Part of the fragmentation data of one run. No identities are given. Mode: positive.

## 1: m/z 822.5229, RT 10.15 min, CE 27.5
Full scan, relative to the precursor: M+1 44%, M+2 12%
high [>30%]: 86.0971	146.9821	549.4890	571.4710	695.4636	754.5370 | low [<5%]: 57.0707	61.0543	71.0738	71.0863	81.0707	83.0862	95.0862	109.1017	164.9928	184.0738	188.0088	207.0398	237.2219	439.2229	441.2397	478.3305

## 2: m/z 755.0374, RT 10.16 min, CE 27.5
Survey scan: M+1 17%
high [>30%]: 86.0971	146.9820 | mid [5-30%]: 549.4890	550.4923	571.4709	572.4742	695.4633	696.4670 | low [<5%]: 57.0708	67.0551	69.0707	71.0738	71.0863	81.0706	83.0862	85.1019	87.1004	95.0861	97.1018	109.1017	111.1173	121.1016	123.1172	135.1172	147.9853	164.9927	188.0087	207.0397	237.2217	439.2229	441.2385

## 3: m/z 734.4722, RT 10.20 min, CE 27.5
high [>30%]: 184.0737 | mid [5-30%]: 185.0772	186.0780 | low [<5%]: 60.0817	86.0971	87.1004	125.0002	734.4718

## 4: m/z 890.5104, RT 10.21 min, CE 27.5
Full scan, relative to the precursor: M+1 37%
high [>30%]: 86.0972	146.9821	549.4891	571.4714	695.4634	754.5370 | mid [5-30%]: 97.0067 | low [<5%]: 73.9346	91.9065	95.0864	109.1019	207.0406	216.9233	226.9518	237.2213	264.7526	311.1323	344.0520	414.7641	700.5516	754.4714	779.5750

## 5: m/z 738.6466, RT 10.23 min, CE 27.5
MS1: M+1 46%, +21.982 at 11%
high [>30%]: 184.0738 | low [<5%]: 60.0817	86.0972	104.1076	125.0002

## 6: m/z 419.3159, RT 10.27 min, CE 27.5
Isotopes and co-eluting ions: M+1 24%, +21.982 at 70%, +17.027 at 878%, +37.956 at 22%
high [>30%]: 57.0708	71.0864	85.1019	97.0073	149.0237 | mid [5-30%]: 71.0032	107.0497	110.9247	111.0611	140.8841	143.8789	164.9207	167.0344	191.0708	209.0817	332.8580	354.1867	357.7857

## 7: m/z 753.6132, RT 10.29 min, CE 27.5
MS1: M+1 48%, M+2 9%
high [>30%]: 184.0737 | low [<5%]: 60.0817	86.0971	125.0002

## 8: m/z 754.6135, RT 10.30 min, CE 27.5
high [>30%]: 146.9820	184.0737 | mid [5-30%]: 86.0971	185.0771	549.4890	571.4709	695.4638 | low [<5%]: 57.0708	60.0816	71.0737	71.0863	81.0706	83.0863	95.0862	97.1018	109.1016	125.0003	164.9926	188.0088	207.0396	237.2218	439.2231

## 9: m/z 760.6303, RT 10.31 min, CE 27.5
high [>30%]: 184.0738 | mid [5-30%]: 86.0971	185.0772	186.0780	216.9231	226.9518	577.5641	701.5571 | low [<5%]: 60.0816	87.1004	90.9774	97.0084	125.0002	146.9821	158.9644	167.9801	352.8982

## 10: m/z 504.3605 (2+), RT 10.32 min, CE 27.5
high [>30%]: 232.9081	300.8958	347.1771 | mid [5-30%]: 75.6832	89.0603	96.7038	96.9223	97.0064	101.5329	116.4010	122.1365	144.3714	151.0963	164.9209	207.7760	232.8970	299.1500	299.9720	336.8841	364.8020	368.8836	403.2395	407.2330	417.1232	459.3015	500.7020	649.3705 | low [<5%]: 71.2605

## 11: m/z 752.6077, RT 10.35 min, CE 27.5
high [>30%]: 184.0738 | low [<5%]: 86.0971	125.0004

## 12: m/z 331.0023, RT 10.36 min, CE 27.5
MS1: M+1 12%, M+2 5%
high [>30%]: 98.9848 | mid [5-30%]: 159.0421	174.9926	176.9897 | low [<5%]: 80.9485	91.0548	93.9038	97.0069	100.9890	116.9951	140.0113	143.0527	159.0208	167.9047	169.8929	209.9431	215.0831	237.0477	254.7909	271.1162	302.2994

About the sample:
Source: Homo sapiens
Instrument: Thermo Q Exactive Orbitrap
Treatment: adipogenic differentiation cocktail
Extract: ACN phase
Material: Adipocyte spheroids
Time: day 19
Strain: TERT-hWA
Method: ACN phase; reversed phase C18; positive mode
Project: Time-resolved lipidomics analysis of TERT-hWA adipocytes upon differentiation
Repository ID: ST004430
